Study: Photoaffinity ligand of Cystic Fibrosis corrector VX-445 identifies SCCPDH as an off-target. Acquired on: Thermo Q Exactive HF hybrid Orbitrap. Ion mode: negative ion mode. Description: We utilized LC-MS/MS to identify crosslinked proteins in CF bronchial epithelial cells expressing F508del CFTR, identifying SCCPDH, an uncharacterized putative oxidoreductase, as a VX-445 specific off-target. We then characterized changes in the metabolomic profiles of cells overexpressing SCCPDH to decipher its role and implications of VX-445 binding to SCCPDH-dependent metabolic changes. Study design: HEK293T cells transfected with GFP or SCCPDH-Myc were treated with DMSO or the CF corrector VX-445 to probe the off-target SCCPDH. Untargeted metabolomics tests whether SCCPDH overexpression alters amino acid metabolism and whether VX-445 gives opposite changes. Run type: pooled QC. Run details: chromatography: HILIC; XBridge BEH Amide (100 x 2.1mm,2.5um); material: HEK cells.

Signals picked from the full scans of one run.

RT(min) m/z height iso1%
11.12 190.928 1.1e5 3
11.12 440.838 5.7e4 -
11.12 90.010 5.5e4 -
11.12 208.917 5.4e4 -
11.12 104.025 3.7e4 -
11.12 206.972 2.8e4 -
11.12 128.877 2.7e4 -
11.12 434.872 1.5e5 -
11.12 226.927 1.1e5 -
11.12 118.966 1.0e5 -
11.12 564.830 7.6e4 -
11.12 126.880 4.1e4 -
11.12 632.818 2.9e4 -
11.12 180.899 2.6e4 -
11.13 106.041 7.5e4 -
11.13 694.789 2.7e4 -
11.13 320.886 4.5e4 -
11.13 508.826 2.8e4 -
11.14 570.797 3.9e4 -
11.14 160.841 3.0e4 -
11.16 502.860 4.2e4 -
11.17 112.985 2.0e5 -
11.17 89.024 1.4e5 -
11.18 132.867 1.8e5 -
11.19 378.868 2.7e4 -
11.23 132.867 1.9e5 -
11.24 112.985 1.9e5 -
11.24 146.938 5.7e4 -
11.26 248.910 3.4e4 -
11.27 78.959 1.9e5 -
11.27 158.978 6.4e4 -
11.28 90.010 5.1e4 -
11.28 104.025 3.8e4 -
11.29 112.985 2.1e5 -
11.30 132.867 2.1e5 -
11.30 78.959 1.9e5 -
11.30 278.899 2.4e4 -
11.31 146.938 6.4e4 -
11.32 146.938 6.3e4 -
11.33 132.867 2.2e5 -
11.33 158.978 6.3e4 -
11.33 112.985 2.0e5 -
11.33 146.961 1.4e5 -
11.37 190.928 9.2e4 4
11.38 604.071 1.6e5 19
11.38 146.961 1.3e5 -
11.39 191.019 5.9e4 -
11.40 146.961 1.3e5 3
11.40 158.978 5.6e4 -
11.45 132.867 1.9e5 -
11.47 190.928 9.2e4 -
11.47 402.995 3.2e4 -
11.47 132.867 2.0e5 -
11.47 106.041 5.7e4 -
11.49 78.959 1.8e5 -
11.49 146.938 7.0e4 -
11.50 89.024 1.3e5 -
11.50 104.025 3.6e4 -
11.51 132.867 2.1e5 -
11.52 146.961 1.1e5 -
11.52 146.938 6.4e4 -
11.54 190.928 9.3e4 4
11.56 112.985 2.1e5 -
11.58 90.010 4.9e4 -
11.58 104.025 3.9e4 -
11.59 191.019 5.9e4 -
11.60 132.867 2.2e5 -
11.60 146.961 9.5e4 -
11.60 158.978 4.8e4 -
11.62 190.928 9.8e4 4
11.62 78.959 1.8e5 -
11.62 96.960 2.8e4 -
11.64 89.024 1.3e5 -
11.65 146.961 8.1e4 -
11.67 146.960 8.3e4 -
11.67 146.965 2.3e4 -
11.67 190.928 9.2e4 -
11.67 158.978 5.0e4 -
11.69 146.938 6.9e4 -
11.70 90.010 5.1e4 -
11.72 106.041 5.4e4 -
11.72 132.867 2.2e5 -
11.72 191.019 7.4e4 -
11.73 190.928 9.6e4 3
11.75 78.959 1.8e5 -
11.75 146.938 6.7e4 -
11.75 158.978 4.6e4 -
11.76 132.867 2.2e5 -
11.76 106.041 6.8e4 -
11.77 146.965 2.4e4 -
11.79 146.938 6.8e4 -
11.79 158.978 4.8e4 -
11.79 190.928 9.8e4 4
11.82 132.867 2.3e5 -
11.82 89.024 1.2e5 -
11.82 191.019 9.4e4 -
11.84 191.019 9.7e4 -
11.85 132.867 2.1e5 -
11.87 146.965 2.5e4 -
11.87 191.019 1.0e5 -
11.88 112.985 2.3e5 -
11.88 89.024 1.4e5 -
11.89 78.959 1.8e5 -
11.91 338.989 4.4e4 -
11.93 78.959 1.8e5 -
11.93 107.025 4.8e4 -
11.94 190.928 1.0e5 -
11.94 106.041 4.8e4 -
11.94 146.961 6.3e4 -
11.95 132.867 2.2e5 -
11.96 112.985 2.1e5 -
11.97 146.938 7.7e4 -
11.98 194.946 3.2e4 -
12.01 78.959 1.7e5 -
12.01 426.023 7.4e4 -
12.02 107.025 4.1e4 -
12.04 132.867 2.3e5 -
12.04 146.961 5.6e4 -
12.04 216.928 2.6e4 -
12.06 132.867 2.2e5 -
12.06 90.010 5.1e4 -
12.06 104.025 4.2e4 -
12.06 190.928 1.1e5 -
12.08 112.985 2.1e5 -
12.12 90.010 5.2e4 -
12.13 112.985 2.1e5 -
12.13 89.024 1.3e5 -
12.14 158.978 4.3e4 -
12.16 132.867 2.2e5 -
12.16 190.928 1.1e5 -
12.16 107.025 4.5e4 -
12.17 106.041 4.6e4 -
12.17 90.010 4.5e4 -
12.20 89.024 1.2e5 -
12.20 146.938 8.0e4 -
12.20 89.025 1.2e5 -
12.23 112.985 2.2e5 -
12.24 146.938 8.6e4 -
12.25 132.867 2.1e5 -
12.26 90.010 5.2e4 -
12.26 106.041 6.0e4 -
12.29 547.958 5.8e4 -
12.29 386.939 4.1e4 -
12.30 107.025 4.2e4 -
12.31 90.010 5.1e4 -
12.31 132.867 2.0e5 -
12.33 146.938 8.2e4 -
12.35 112.985 2.2e5 -
12.36 158.978 4.0e4 -
12.36 89.024 1.2e5 -
12.37 190.928 1.2e5 -
12.39 190.928 1.2e5 -
12.40 107.025 4.6e4 -
12.42 190.928 1.3e5 -
12.43 191.019 1.5e5 -
12.44 132.867 2.0e5 -
12.45 91.030 2.9e4 -
12.46 90.010 5.2e4 -
12.48 191.019 1.6e5 -
12.48 132.867 1.9e5 -
12.49 146.938 9.3e4 -
12.52 90.010 4.8e4 -
12.53 132.867 1.9e5 -
12.53 146.938 9.4e4 -
12.53 191.019 1.6e5 -
12.56 89.024 1.1e5 -
12.57 190.928 1.3e5 -
12.58 78.959 1.7e5 -
12.59 132.867 2.0e5 -
12.60 112.985 2.1e5 -
12.60 191.019 1.6e5 -
12.60 190.928 1.3e5 -
12.62 132.867 2.0e5 -
12.62 78.959 1.6e5 -
12.63 581.879 2.4e4 -
12.64 191.019 1.7e5 -
12.65 112.985 2.2e5 -
12.65 102.949 2.3e4 -
12.66 158.978 3.7e4 -
12.66 191.019 1.7e5 -
12.67 190.928 1.4e5 -
12.68 146.938 9.6e4 -
12.70 78.959 1.6e5 -
12.70 191.019 1.7e5 -
12.72 132.867 2.2e5 -
12.72 106.041 6.7e4 -
12.72 107.025 4.7e4 -
12.73 576.911 3.8e4 -
12.77 190.928 1.4e5 -
12.77 90.010 5.5e4 -
12.78 89.024 1.2e5 -
12.78 558.901 2.9e4 -
12.80 505.989 3.1e4 -
12.82 191.019 1.8e5 -
12.83 134.047 3.3e4 -
12.86 132.867 2.0e5 -
12.87 361.433 2.6e4 -
12.88 191.019 1.8e5 -
12.89 112.985 2.2e5 -
12.89 90.010 5.2e4 -
12.89 91.030 3.1e4 -
12.91 112.985 2.0e5 -
12.92 132.867 2.0e5 -
12.92 78.959 1.5e5 -
12.92 104.025 4.1e4 -
12.92 134.047 3.2e4 -
12.94 191.019 1.8e5 -
12.94 89.024 1.3e5 -
12.95 604.907 5.3e4 -
12.96 191.019 1.7e5 -
12.97 190.928 1.4e5 -
12.98 196.894 3.0e4 -
12.99 78.959 1.5e5 -
13.00 191.019 1.9e5 -
13.03 90.010 5.4e4 -
13.03 191.019 1.9e5 -
13.03 89.024 1.2e5 -
13.04 104.025 4.0e4 -
13.05 190.928 1.4e5 -
13.05 89.024 1.3e5 -
13.06 112.985 2.2e5 -
13.06 132.867 2.0e5 -
13.08 78.959 1.5e5 -
13.08 106.041 6.5e4 -
13.09 190.928 1.3e5 -
13.12 191.019 1.8e5 -
13.12 89.024 1.3e5 -
13.12 146.938 1.0e5 3
13.12 231.932 3.7e4 -
13.15 191.019 2.0e5 -
13.15 90.010 5.2e4 -
13.15 164.956 3.2e4 -
13.17 121.040 3.1e4 -
13.18 132.867 2.0e5 -
13.19 107.025 4.9e4 -
13.20 191.019 2.0e5 -
13.20 401.416 1.1e5 8
13.22 401.917 2.5e4 -
13.24 90.010 5.2e4 -
13.25 191.019 2.0e5 -
13.25 146.938 9.3e4 -
13.26 190.928 1.4e5 -
13.27 132.867 2.1e5 -
13.27 106.040 5.5e4 6
13.30 109.040 3.8e4 -
13.30 132.867 2.0e5 -
13.36 112.985 2.2e5 -
13.36 191.019 2.0e5 -
13.37 146.938 8.9e4 -
13.42 132.867 2.1e5 -
13.42 190.928 1.3e5 -
13.42 134.046 3.8e4 -
13.42 90.010 5.4e4 -
13.44 180.973 5.4e4 -
13.44 104.025 4.2e4 -
13.48 112.985 2.2e5 -
13.48 132.867 2.2e5 -
13.48 146.961 3.2e4 -
13.49 146.938 8.8e4 -
13.49 389.902 5.7e4 -
13.50 106.041 6.9e4 -
13.51 190.928 1.3e5 -
13.51 78.959 1.4e5 -
13.52 191.019 2.0e5 -
13.52 89.024 1.2e5 -
13.54 190.928 1.2e5 -
13.54 191.019 2.0e5 -
13.56 191.019 2.1e5 -
13.56 146.938 8.9e4 -
13.57 190.928 1.2e5 -
13.59 78.959 1.4e5 -
13.62 132.867 2.2e5 -
13.62 134.047 4.0e4 -
13.63 191.019 2.0e5 -
13.63 90.010 5.5e4 -
13.64 112.985 2.2e5 -
13.64 146.938 8.6e4 -
13.64 107.025 4.6e4 -
13.64 104.025 4.0e4 -
13.65 190.928 1.3e5 -
13.66 106.041 5.5e4 7
13.66 109.040 3.8e4 -
13.66 191.019 1.9e5 -
13.67 78.959 1.4e5 -
13.67 107.025 4.4e4 -
13.69 78.959 1.4e5 -
13.72 90.010 5.2e4 5
13.73 146.938 8.4e4 -
13.73 132.867 2.1e5 -
13.73 91.030 3.0e4 -
13.74 191.019 1.8e5 -
13.74 78.959 1.4e5 -
13.75 190.928 1.3e5 -
13.75 107.025 4.7e4 -
13.76 106.041 6.9e4 -
13.78 191.019 1.8e5 -
13.78 90.010 5.3e4 -
13.78 95.025 3.5e4 -
13.80 180.973 7.3e4 -
13.82 107.025 4.8e4 -
13.83 190.928 1.2e5 -
13.84 112.985 2.2e5 -
13.85 109.040 3.5e4 -
13.87 78.959 1.4e5 -
13.88 90.010 5.3e4 -
13.92 191.019 1.7e5 -
13.93 132.867 2.0e5 -
13.94 180.973 7.9e4 -
13.95 89.024 1.1e5 -
13.96 146.938 8.3e4 4
13.96 90.010 5.6e4 5
13.96 191.019 1.8e5 -
13.97 78.959 1.4e5 -
13.97 180.973 7.6e4 -
13.98 190.928 1.2e5 -
14.00 191.019 1.7e5 -
14.00 107.025 5.0e4 -
14.00 104.025 4.6e4 -
14.00 109.040 4.0e4 -
14.00 190.928 1.2e5 -
14.00 90.010 5.9e4 -
14.03 112.985 2.3e5 -
14.04 146.938 8.0e4 -
14.06 132.867 2.0e5 -
14.06 134.047 4.1e4 -
14.07 191.019 1.7e5 -
14.07 180.973 8.8e4 -
14.07 78.959 1.3e5 -
14.09 146.938 8.3e4 -
14.11 112.985 2.1e5 -
14.11 106.041 9.5e4 6
14.12 190.928 1.2e5 4
14.14 116.025 2.7e4 -
14.16 106.041 7.9e4 -
14.16 146.938 8.1e4 3
14.17 180.973 8.6e4 -
14.17 90.010 5.4e4 -
14.17 132.867 2.1e5 -
14.17 89.024 1.1e5 -
14.19 191.019 1.6e5 -
14.22 78.959 1.3e5 -
14.24 112.985 2.2e5 -
14.25 190.928 1.2e5 -
14.26 106.041 7.1e4 -
14.26 109.040 4.0e4 -
14.28 146.961 2.6e4 -
14.29 132.867 2.1e5 -
14.32 78.959 1.3e5 -
14.36 95.025 3.4e4 -
14.36 121.040 3.3e4 -
14.37 78.959 1.3e5 -
14.37 190.928 1.2e5 -
14.38 146.961 2.8e4 -
14.39 106.040 6.6e4 -
14.40 134.047 3.7e4 -
14.40 91.030 3.1e4 -
14.41 146.965 4.2e4 -
14.42 132.867 2.3e5 -
14.43 89.024 1.2e5 -
14.43 106.041 6.9e4 -
14.44 190.928 1.3e5 -
14.45 146.938 8.6e4 -
14.46 83.025 2.9e4 -
14.46 191.019 1.3e5 -
14.47 190.928 1.2e5 -
14.47 180.973 1.1e5 -
14.47 107.025 5.0e4 -
14.49 95.025 3.3e4 -
14.50 109.040 4.3e4 -
14.51 178.977 3.9e4 -
14.51 89.024 1.1e5 -
14.52 90.010 5.5e4 -
14.54 190.928 1.2e5 -
14.54 78.959 1.2e5 -
14.55 106.041 8.7e4 -
14.56 78.959 1.2e5 -
14.56 180.973 1.1e5 -
14.57 146.938 8.5e4 -
14.57 107.025 5.0e4 -
14.57 146.961 2.7e4 -
14.58 90.010 5.1e4 -
14.62 91.030 3.2e4 -
14.62 78.959 1.1e5 -
14.63 191.019 1.3e5 -
14.63 109.040 4.3e4 -
14.63 83.025 2.9e4 -
14.65 89.024 1.1e5 -
14.65 121.040 3.1e4 -
14.66 112.985 2.3e5 -
14.66 106.041 9.8e4 -
14.69 190.928 1.1e5 -
14.71 89.024 1.1e5 -
14.71 107.025 5.3e4 -
14.71 132.867 2.2e5 -
14.72 90.010 6.4e4 5
14.72 116.025 2.5e4 -
14.73 89.024 1.1e5 -
14.73 112.985 2.3e5 -
14.73 191.019 1.2e5 -
14.73 180.973 1.1e5 -
